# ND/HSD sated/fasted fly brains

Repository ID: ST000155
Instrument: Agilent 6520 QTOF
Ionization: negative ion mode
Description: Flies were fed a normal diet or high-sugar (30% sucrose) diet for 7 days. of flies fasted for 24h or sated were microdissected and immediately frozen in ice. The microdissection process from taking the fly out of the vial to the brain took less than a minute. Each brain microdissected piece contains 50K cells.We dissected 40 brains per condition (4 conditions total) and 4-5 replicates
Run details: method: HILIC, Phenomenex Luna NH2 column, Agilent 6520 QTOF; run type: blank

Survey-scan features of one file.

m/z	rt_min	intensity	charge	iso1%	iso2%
230.916	2.41	5.5e2	-	-	-
390.811	2.42	5.5e2	-	-	-
358.880	2.44	1.2e3	-	-	-
199.170	2.44	9.8e2	-	-	-
794.010	2.44	8.9e2	-	-	-
605.997	2.44	8.2e2	-	-	-
176.928	2.44	7.0e2	-	-	-
420.282	2.44	6.5e2	-	-	-
210.917	2.46	1.2e3	-	-	-
208.072	2.46	1.0e3	-	-	-
248.974	2.46	9.8e2	-	-	-
137.936	2.46	7.4e2	-	-	-
129.090	2.46	6.9e2	-	-	-
158.127	2.46	5.9e2	-	-	-
198.953	2.46	5.8e2	-	-	-
254.906	2.47	1.0e3	-	-	-
452.815	2.47	9.6e2	-	-	-
827.987	2.47	7.8e2	-	-	-
285.096	2.47	6.8e2	-	-	-
512.782	2.47	6.6e2	-	-	-
436.281	2.47	6.3e2	-	-	-
155.062	2.49	1.0e3	-	-	-
374.847	2.49	8.3e2	-	-	-
257.924	2.49	6.6e2	-	-	-
256.231	2.49	6.6e2	-	-	-
120.039	2.51	1.1e3	-	-	-
867.003	2.51	1.0e3	-	-	-
354.856	2.51	1.0e3	-	-	-
963.003	2.51	9.1e2	-	-	-
706.996	2.51	7.9e2	-	-	-
412.822	2.51	7.8e2	-	-	-
138.023	2.51	6.3e2	-	-	-
1017.985	2.51	6.1e2	-	-	-
358.876	2.52	1.1e3	-	-	-
807.991	2.52	8.8e2	-	-	-
314.873	2.52	8.3e2	-	-	-
353.856	2.52	8.1e2	-	-	-
345.011	2.52	6.6e2	-	-	-
112.984	2.52	6.3e2	-	-	-
311.900	2.52	6.0e2	-	-	-
